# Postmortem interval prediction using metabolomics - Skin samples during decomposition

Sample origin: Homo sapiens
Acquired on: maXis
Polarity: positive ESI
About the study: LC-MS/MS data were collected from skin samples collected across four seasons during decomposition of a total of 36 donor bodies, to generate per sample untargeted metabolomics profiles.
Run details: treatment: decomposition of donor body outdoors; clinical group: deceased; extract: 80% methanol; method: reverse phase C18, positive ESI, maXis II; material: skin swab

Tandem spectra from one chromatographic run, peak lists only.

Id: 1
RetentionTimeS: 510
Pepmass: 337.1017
337.100,"100"
335.193,"2"
321.300,"1"
309.200,"1"
268.263,"2"
254.158,"2"
247.104,"1"
223.110,"1"
217.055,"2"
135.107,"2"
97.062,"3"
83.086,"1"

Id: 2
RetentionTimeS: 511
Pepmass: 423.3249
423.328,"100"
421.404,"7"
406.316,"8"
363.290,"8"
293.113,"7"
269.224,"7"
240.109,"7"
239.139,"10"
221.191,"7"
219.182,"7"
217.141,"10"
205.192,"6"
203.155,"6"
199.071,"7"
191.175,"10"
187.117,"8"
180.977,"11"
178.078,"7"
171.071,"8"
163.148,"9"
121.099,"6"
113.049,"8"

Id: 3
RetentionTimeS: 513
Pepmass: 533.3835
531.378,"60"
531.331,"63"
530.397,"46"
517.628,"67"
515.117,"52"
496.406,"46"
490.297,"42"
451.265,"49"
435.346,"55"
411.336,"66"
321.265,"75"
277.217,"31"
249.149,"46"
249.118,"81"
247.087,"72"
247.002,"66"
200.169,"67"
186.099,"51"
181.159,"30"
161.115,"100"
157.097,"64"
99.978,"57"

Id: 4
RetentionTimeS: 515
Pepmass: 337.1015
335.274,"38"
335.181,"76"
335.141,"51"
321.308,"100"
262.192,"72"
185.236,"24"
184.145,"66"

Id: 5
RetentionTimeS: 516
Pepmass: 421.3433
421.340,"100"
403.385,"29"
403.350,"17"
403.307,"20"
293.112,"15"
284.200,"16"
237.035,"14"
218.167,"12"
217.149,"23"
217.084,"13"
203.168,"13"
193.168,"13"
191.182,"20"
180.984,"13"
180.966,"13"
177.161,"19"
175.143,"17"
167.108,"23"
161.133,"22"
147.107,"12"
109.066,"12"
107.085,"13"

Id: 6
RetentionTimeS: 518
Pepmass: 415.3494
413.385,"100"
413.322,"36"
397.348,"48"
303.284,"24"
249.179,"21"
247.228,"25"
231.184,"28"
229.191,"23"
213.169,"24"
207.214,"29"
205.194,"22"
187.155,"24"
177.129,"21"
173.111,"24"
159.103,"32"
157.097,"21"
147.115,"23"
109.100,"21"
107.086,"22"
95.086,"25"
93.070,"26"
83.089,"29"

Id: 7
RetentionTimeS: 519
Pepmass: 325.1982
325.199,"100"
308.277,"3"
269.138,"9"
168.145,"9"

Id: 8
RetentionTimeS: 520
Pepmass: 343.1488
341.284,"11"
341.183,"12"
326.171,"18"
225.188,"16"
215.141,"11"
179.151,"13"
175.109,"26"
164.079,"43"
163.068,"100"
163.039,"43"
105.027,"16"

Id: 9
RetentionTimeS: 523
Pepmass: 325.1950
325.196,"100"
215.182,"8"
166.044,"4"

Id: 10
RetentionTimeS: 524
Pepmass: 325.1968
325.198,"100"
323.188,"5"
307.230,"4"
269.135,"4"
265.220,"4"
209.952,"6"
186.214,"2"

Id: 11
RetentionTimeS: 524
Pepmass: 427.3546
425.372,"62"
425.333,"50"
411.352,"74"
409.330,"100"
328.304,"46"
283.195,"46"
270.199,"61"
269.187,"76"
245.227,"55"
240.179,"43"
211.144,"39"
205.148,"45"
193.114,"47"
189.159,"40"
189.088,"45"
175.143,"40"
175.108,"39"
173.090,"44"
171.081,"39"
155.146,"51"
105.074,"48"
95.010,"46"

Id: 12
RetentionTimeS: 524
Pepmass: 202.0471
202.049,"100"
201.983,"13"

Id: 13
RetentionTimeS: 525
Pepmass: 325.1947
325.196,"100"
323.291,"5"
285.272,"6"
269.224,"3"
263.028,"8"
250.114,"3"

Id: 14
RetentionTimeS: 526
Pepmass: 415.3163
413.386,"45"
413.365,"32"
413.273,"75"
397.358,"43"
395.368,"94"
317.282,"81"
256.184,"68"
256.165,"60"
241.206,"65"
171.121,"36"
161.111,"100"
159.079,"70"
111.108,"65"

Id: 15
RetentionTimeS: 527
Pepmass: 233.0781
192.301,"100"

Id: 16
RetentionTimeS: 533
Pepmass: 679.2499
664.444,"23"
663.450,"100"
608.394,"13"
607.398,"28"
552.368,"9"
552.318,"22"
551.325,"37"
551.284,"9"
496.259,"15"
495.263,"45"
440.195,"11"
439.192,"34"
384.121,"13"
383.111,"16"
373.270,"9"
366.132,"10"
365.130,"52"
365.090,"18"
338.120,"9"
337.100,"34"
337.056,"17"
327.075,"17"

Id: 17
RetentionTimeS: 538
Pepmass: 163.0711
163.069,"100"
105.032,"80"

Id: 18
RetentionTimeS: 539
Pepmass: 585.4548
583.453,"59"
583.326,"11"
412.353,"41"
412.304,"13"
411.362,"100"
397.348,"14"
366.137,"12"
330.206,"14"
317.169,"15"
303.218,"20"
301.174,"12"
301.133,"15"
267.143,"12"
259.189,"11"
244.150,"11"
233.058,"13"
197.123,"11"
190.109,"22"
179.176,"15"
149.038,"12"
130.049,"14"
101.054,"11"

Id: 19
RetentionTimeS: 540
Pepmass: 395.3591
395.361,"100"
393.309,"33"
393.216,"22"
368.338,"21"
367.337,"22"
337.091,"19"
333.224,"24"
329.312,"19"
324.234,"21"
270.200,"22"
268.170,"23"
211.125,"25"
196.115,"19"
189.161,"22"
173.135,"40"
159.112,"20"
157.091,"21"
147.116,"40"
147.097,"22"
135.107,"31"
134.101,"20"
95.087,"18"

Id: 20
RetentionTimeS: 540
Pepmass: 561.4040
561.409,"100"
559.435,"11"
559.400,"14"
544.526,"8"
472.365,"9"
438.231,"8"
418.375,"8"
401.339,"8"
317.237,"13"
280.261,"15"
277.258,"13"
261.224,"8"
249.195,"10"
236.162,"12"
215.104,"14"
211.124,"12"
209.157,"8"
207.202,"10"
185.148,"7"
177.121,"8"
175.130,"11"
121.093,"13"

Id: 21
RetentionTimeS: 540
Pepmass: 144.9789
121.966,"100"
121.943,"15"
103.948,"5"

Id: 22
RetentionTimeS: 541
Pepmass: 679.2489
677.524,"15"
677.485,"12"
676.509,"9"
664.456,"9"
663.469,"21"
663.398,"10"
608.367,"23"
495.251,"17"
393.259,"10"
385.083,"9"
366.129,"22"
365.130,"100"
365.043,"13"
364.232,"8"
357.262,"8"
349.231,"9"
338.087,"12"
337.098,"48"
281.241,"8"
232.929,"10"
205.114,"8"
165.156,"8"

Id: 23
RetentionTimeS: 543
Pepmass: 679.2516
677.467,"24"
676.512,"9"
676.451,"9"
664.411,"10"
663.454,"9"
663.335,"11"
471.261,"8"
394.253,"9"
377.274,"14"
374.258,"8"
367.153,"12"
366.125,"36"
365.133,"100"
365.045,"8"
339.127,"9"
338.110,"12"
337.102,"79"
337.050,"11"
276.954,"8"
233.186,"8"
215.169,"8"
101.066,"9"

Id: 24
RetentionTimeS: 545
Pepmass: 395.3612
395.363,"100"
393.346,"4"
337.088,"12"
289.288,"7"
277.304,"4"
276.275,"4"
261.245,"5"
256.200,"7"
241.185,"5"
228.183,"7"
205.175,"4"
185.133,"5"
173.130,"6"
159.092,"5"
145.079,"4"
133.087,"9"
129.089,"5"
127.155,"4"
125.125,"4"
123.116,"4"
109.100,"10"
99.044,"4"

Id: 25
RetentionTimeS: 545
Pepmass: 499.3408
499.336,"100"
497.380,"7"
497.360,"6"
497.263,"3"
496.458,"2"
496.401,"10"
496.043,"4"
483.374,"5"
478.370,"6"
466.414,"6"
466.243,"2"
446.485,"4"
347.229,"4"
323.285,"4"
295.225,"5"
267.256,"6"
261.051,"3"
223.108,"4"
203.087,"4"
201.039,"3"
196.130,"3"
127.111,"4"

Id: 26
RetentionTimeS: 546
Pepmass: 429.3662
429.368,"100"
427.380,"13"
412.372,"8"
411.342,"19"
369.343,"21"
305.209,"15"
283.288,"9"
267.136,"16"
265.264,"12"
239.122,"20"
211.056,"13"
202.107,"20"
201.133,"23"
195.212,"30"
193.118,"12"
191.109,"32"
189.126,"23"
185.126,"43"
173.138,"14"

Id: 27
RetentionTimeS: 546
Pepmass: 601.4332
601.437,"86"
599.489,"8"
599.452,"11"
598.472,"9"
584.383,"6"
411.333,"8"
366.131,"9"
365.133,"9"
346.157,"5"
322.185,"7"
320.185,"5"
319.248,"5"
319.184,"9"
319.144,"6"
318.172,"13"
317.166,"100"
317.106,"10"
291.142,"6"
277.181,"6"
197.008,"4"
195.145,"6"
135.077,"8"

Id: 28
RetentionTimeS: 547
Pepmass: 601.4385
601.436,"52"
583.460,"5"
533.428,"7"
413.378,"6"
412.365,"7"
411.361,"16"
411.314,"10"
397.348,"9"
367.139,"5"
318.169,"19"
317.171,"100"
297.230,"7"
295.165,"7"
287.146,"7"
259.086,"5"
179.174,"6"
165.079,"8"
161.098,"6"
153.123,"7"
124.085,"12"
107.065,"6"
95.086,"6"

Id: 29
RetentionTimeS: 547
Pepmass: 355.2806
355.281,"100"
263.125,"14"

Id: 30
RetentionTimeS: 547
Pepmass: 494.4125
490.821,"9"
452.302,"9"
391.354,"12"
337.116,"12"
297.291,"35"
279.227,"15"
256.163,"11"
212.131,"15"
211.128,"12"
203.768,"15"
194.126,"12"
193.118,"100"
193.090,"8"
185.119,"13"
176.115,"25"
175.107,"29"
175.072,"19"
163.070,"11"
163.033,"13"
147.107,"13"
127.067,"11"
99.038,"37"

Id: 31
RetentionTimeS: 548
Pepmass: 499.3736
497.469,"31"
497.419,"48"
497.282,"19"
496.498,"56"
496.396,"37"
483.306,"55"
481.424,"48"
463.391,"27"
363.362,"66"
341.233,"74"
295.249,"63"
243.135,"82"
236.182,"69"
215.095,"100"
214.041,"48"
196.089,"26"
128.097,"84"

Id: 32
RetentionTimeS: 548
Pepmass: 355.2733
355.277,"100"
353.267,"16"
222.057,"13"

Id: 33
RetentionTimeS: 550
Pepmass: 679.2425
677.534,"17"
677.240,"11"
676.529,"12"
675.469,"8"
663.454,"13"
643.355,"11"
551.289,"8"
383.134,"10"
366.144,"40"
365.140,"100"
365.110,"69"
361.240,"13"
338.120,"22"
338.092,"13"
337.101,"86"
239.144,"10"
237.210,"8"
231.115,"11"
228.216,"9"
208.153,"12"
182.115,"10"
179.108,"10"

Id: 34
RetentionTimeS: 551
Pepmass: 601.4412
601.444,"96"
599.392,"9"
599.324,"4"
598.471,"7"
584.500,"4"
414.382,"3"
412.361,"9"
411.357,"24"
411.283,"3"
366.151,"4"
365.138,"4"
319.174,"10"
318.170,"15"
317.920,"3"
317.168,"100"
315.154,"6"
313.281,"3"
295.185,"4"
279.175,"4"
261.178,"3"
261.115,"4"
149.107,"3"

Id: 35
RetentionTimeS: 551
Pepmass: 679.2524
677.542,"14"
676.573,"8"
676.501,"7"
543.484,"7"
506.316,"8"
406.176,"9"
379.288,"9"
366.136,"26"
365.135,"100"
365.083,"14"
365.038,"10"
339.103,"11"
338.106,"14"
338.023,"8"
337.102,"100"
336.231,"7"
312.749,"8"
209.144,"8"
195.086,"10"
179.142,"12"
153.122,"7"
100.042,"8"

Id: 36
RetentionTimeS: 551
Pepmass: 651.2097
649.490,"6"
648.563,"8"
648.493,"8"
630.599,"8"
630.476,"5"
380.248,"5"
377.231,"5"
339.061,"5"
338.104,"31"
338.047,"6"
337.101,"100"
337.032,"6"
336.861,"5"
335.193,"5"
325.310,"5"
300.267,"5"
265.274,"5"
264.272,"19"
252.266,"5"
183.126,"5"
135.118,"5"
95.083,"5"

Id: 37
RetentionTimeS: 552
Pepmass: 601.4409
601.448,"82"
599.418,"22"
412.365,"12"
411.355,"29"
365.126,"9"
345.213,"8"
325.302,"10"
320.189,"15"
319.179,"38"
318.175,"13"
317.166,"100"
315.152,"22"
296.207,"9"
296.172,"9"
279.194,"7"
265.050,"9"
253.204,"10"
210.119,"8"
209.129,"8"
163.114,"8"
157.103,"9"
149.014,"8"

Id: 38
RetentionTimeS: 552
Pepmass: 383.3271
381.319,"11"
365.376,"40"
248.252,"46"
247.241,"100"
206.994,"47"
177.147,"25"
177.125,"40"
161.081,"48"
155.167,"40"

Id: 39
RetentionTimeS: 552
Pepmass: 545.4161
545.416,"100"
543.398,"19"
531.459,"11"
428.311,"16"
397.329,"18"
369.347,"9"
338.097,"10"
337.120,"11"
337.060,"17"
262.245,"20"
262.150,"33"
261.129,"29"
252.124,"12"
234.116,"26"
233.113,"30"
233.076,"32"
213.119,"19"
212.136,"16"
211.118,"12"

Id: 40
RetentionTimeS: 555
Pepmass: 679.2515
677.493,"14"
676.549,"5"
676.495,"8"
645.448,"5"
495.261,"4"
399.196,"4"
369.141,"5"
366.138,"20"
366.049,"4"
365.129,"100"
365.064,"15"
360.256,"4"
339.136,"9"
337.100,"41"
313.270,"6"
295.166,"4"
284.252,"4"
265.286,"4"
254.141,"4"
247.156,"4"
211.104,"5"
117.074,"10"

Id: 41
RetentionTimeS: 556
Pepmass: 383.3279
383.327,"100"
381.311,"4"
381.119,"2"
366.329,"4"
365.318,"8"
365.197,"5"
291.254,"5"
272.242,"5"
259.245,"3"
247.211,"4"
229.135,"4"
191.187,"4"
183.119,"5"
164.117,"1"
160.082,"5"
157.099,"4"
107.040,"5"

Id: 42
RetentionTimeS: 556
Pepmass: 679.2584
677.539,"9"
677.432,"8"
676.444,"8"
663.391,"8"
645.516,"8"
530.473,"8"
519.329,"8"
424.305,"8"
377.287,"8"
377.244,"9"
369.268,"8"
366.133,"25"
365.134,"100"
363.229,"8"
338.109,"17"
337.099,"61"
336.298,"7"
285.231,"7"
272.176,"8"
185.081,"8"
161.131,"10"
99.046,"8"

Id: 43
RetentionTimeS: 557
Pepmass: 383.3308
383.330,"100"
381.330,"10"
381.228,"6"
381.197,"3"
361.870,"3"
327.070,"2"
309.254,"6"
298.177,"5"
245.196,"6"
217.954,"3"
211.149,"2"
181.102,"5"
180.064,"7"
171.131,"2"
171.071,"5"
169.101,"6"
157.088,"6"
107.048,"2"
105.071,"5"

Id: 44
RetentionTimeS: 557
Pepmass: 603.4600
603.455,"100"
587.505,"10"
587.470,"16"
586.434,"11"
413.396,"11"
366.133,"12"
365.115,"15"
350.314,"11"
321.206,"12"
320.186,"21"
319.188,"82"
319.136,"13"
318.178,"13"
317.158,"11"
297.245,"13"
279.201,"13"
244.140,"10"
229.002,"10"
198.990,"12"
190.978,"10"
183.091,"9"
177.132,"10"

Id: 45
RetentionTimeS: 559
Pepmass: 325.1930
325.193,"100"
323.181,"18"
304.923,"8"
280.235,"10"
279.892,"6"
167.101,"6"
145.090,"5"
127.112,"6"

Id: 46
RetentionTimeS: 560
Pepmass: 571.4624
564.160,"3"
413.371,"5"
412.366,"20"
412.335,"19"
412.218,"4"
411.357,"100"
405.321,"5"
402.446,"5"
397.167,"7"
341.104,"5"
337.119,"5"
335.220,"7"
325.138,"4"
284.147,"7"
262.153,"3"
261.135,"13"
261.105,"11"
239.162,"4"
179.130,"5"
164.109,"6"
163.096,"7"
115.075,"5"

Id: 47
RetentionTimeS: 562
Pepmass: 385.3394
385.339,"100"
383.302,"10"
383.007,"4"
381.741,"10"
333.789,"3"
327.088,"12"
273.203,"13"
233.183,"7"
231.211,"10"
191.142,"12"
187.146,"11"
177.150,"9"
177.130,"9"
163.075,"10"
110.055,"14"
108.086,"12"
83.051,"16"

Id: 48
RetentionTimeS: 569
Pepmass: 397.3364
397.338,"100"
395.358,"22"
395.272,"14"
338.115,"16"
337.105,"12"
314.217,"16"
295.243,"9"
273.244,"8"
270.116,"11"
261.246,"12"
213.143,"11"
199.124,"8"
175.140,"17"
163.134,"11"
162.140,"13"
160.113,"12"
149.130,"9"
149.092,"12"
147.115,"12"

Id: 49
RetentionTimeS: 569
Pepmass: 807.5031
805.595,"5"
804.636,"5"
804.600,"3"
803.596,"4"
495.362,"7"
494.374,"25"
493.386,"100"
493.269,"4"
381.259,"12"
356.268,"4"
341.075,"4"
338.101,"17"
337.097,"45"
337.034,"6"
327.277,"5"
269.135,"4"
241.146,"4"
228.131,"4"
193.081,"4"
190.087,"6"
134.941,"4"
115.075,"5"

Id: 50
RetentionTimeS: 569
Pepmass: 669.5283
669.523,"100"
667.562,"5"
667.509,"8"
666.536,"5"
652.607,"4"
652.552,"4"
650.437,"5"
567.139,"6"
524.382,"6"
511.389,"6"
502.345,"5"
465.362,"4"
446.710,"4"
413.249,"5"
391.195,"4"
387.277,"6"
365.136,"13"
325.191,"5"
311.242,"5"
307.241,"6"
262.229,"6"
234.192,"4"

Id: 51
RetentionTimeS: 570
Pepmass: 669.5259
669.523,"100"
667.532,"9"
667.483,"6"
667.386,"7"
655.532,"5"
650.556,"4"
443.342,"7"
389.192,"4"
367.203,"6"
365.145,"7"
365.116,"4"
359.010,"5"
325.193,"8"
323.252,"10"
243.124,"4"
240.156,"5"
233.121,"4"
227.203,"5"
227.126,"4"
202.030,"4"
149.060,"5"
115.074,"4"

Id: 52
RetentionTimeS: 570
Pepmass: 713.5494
713.555,"100"
711.541,"6"
711.505,"8"
680.448,"6"
664.079,"4"
507.334,"8"
505.320,"5"
456.824,"5"
377.320,"5"
291.212,"9"
273.139,"5"
255.146,"5"
233.177,"9"
227.204,"8"
191.067,"4"
175.135,"8"
163.077,"5"
125.095,"6"
117.090,"5"
112.014,"4"
99.077,"5"
87.042,"6"

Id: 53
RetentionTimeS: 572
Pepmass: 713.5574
711.705,"53"
711.611,"66"
711.520,"54"
710.610,"67"
694.563,"52"
538.446,"52"
486.290,"55"
482.376,"55"
447.288,"87"
429.238,"100"
425.224,"72"
366.097,"59"
326.190,"65"
291.200,"55"
251.151,"58"
233.164,"67"
198.130,"68"
175.092,"52"
173.131,"51"
157.116,"52"
153.092,"76"
115.069,"51"

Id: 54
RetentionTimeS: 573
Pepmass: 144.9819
144.981,"61"
132.051,"11"
121.964,"100"
100.103,"15"
82.027,"17"

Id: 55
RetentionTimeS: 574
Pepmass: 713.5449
713.543,"100"
711.567,"7"
711.504,"5"
711.485,"4"
648.480,"4"
448.348,"4"
423.370,"4"
401.179,"4"
399.174,"4"
389.234,"4"
337.098,"6"
271.176,"5"
255.243,"4"
255.153,"4"
228.205,"5"
228.187,"4"
227.189,"4"
217.180,"4"
194.129,"6"
157.122,"4"
117.086,"8"
115.069,"7"

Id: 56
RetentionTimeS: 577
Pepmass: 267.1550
267.158,"100"
249.174,"5"
249.079,"13"
209.157,"19"

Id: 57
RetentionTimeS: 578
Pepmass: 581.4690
581.469,"100"
579.489,"7"
579.469,"5"
579.417,"6"
565.438,"9"
563.510,"14"
562.525,"11"
562.492,"8"
545.505,"6"
543.378,"6"
440.400,"6"
412.182,"6"
365.117,"6"
293.212,"5"
267.153,"6"
262.237,"10"
250.237,"5"
228.208,"5"
190.085,"5"
183.105,"5"
165.097,"5"
135.113,"6"

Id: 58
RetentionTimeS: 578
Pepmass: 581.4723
581.474,"100"
579.494,"7"
579.281,"6"
571.154,"6"
562.527,"8"
562.468,"11"
544.477,"10"
532.434,"6"
411.371,"8"
411.302,"7"
399.318,"6"
337.107,"6"
300.254,"9"
282.254,"12"
263.207,"12"
262.257,"7"
262.210,"5"
247.242,"12"
242.205,"12"
235.159,"11"
189.120,"12"
94.059,"10"

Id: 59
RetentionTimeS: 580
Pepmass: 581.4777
581.473,"100"
579.481,"2"
579.452,"2"
562.536,"2"
562.499,"2"
543.454,"3"
543.408,"2"
528.528,"3"
512.258,"4"
386.300,"3"
367.308,"4"
337.103,"4"
317.679,"2"
297.247,"3"
292.677,"4"
267.151,"4"
256.218,"3"
252.718,"2"
228.192,"3"
213.100,"4"
168.122,"3"
111.105,"3"

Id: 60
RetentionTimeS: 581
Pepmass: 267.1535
267.156,"100"
231.104,"11"

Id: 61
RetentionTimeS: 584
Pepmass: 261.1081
261.365,"3"
261.107,"100"
261.066,"13"
260.560,"6"

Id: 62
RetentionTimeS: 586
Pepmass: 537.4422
537.449,"100"
518.435,"5"
384.129,"3"
365.327,"5"
221.061,"6"
193.107,"6"

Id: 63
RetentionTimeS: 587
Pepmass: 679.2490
677.540,"3"
676.613,"4"
676.513,"6"
675.506,"3"
366.133,"26"
366.010,"4"
365.133,"100"
365.058,"5"
339.113,"3"
338.099,"8"
337.098,"54"
337.048,"8"
335.141,"3"
297.200,"4"
283.245,"5"
255.210,"4"
227.200,"5"
217.072,"4"
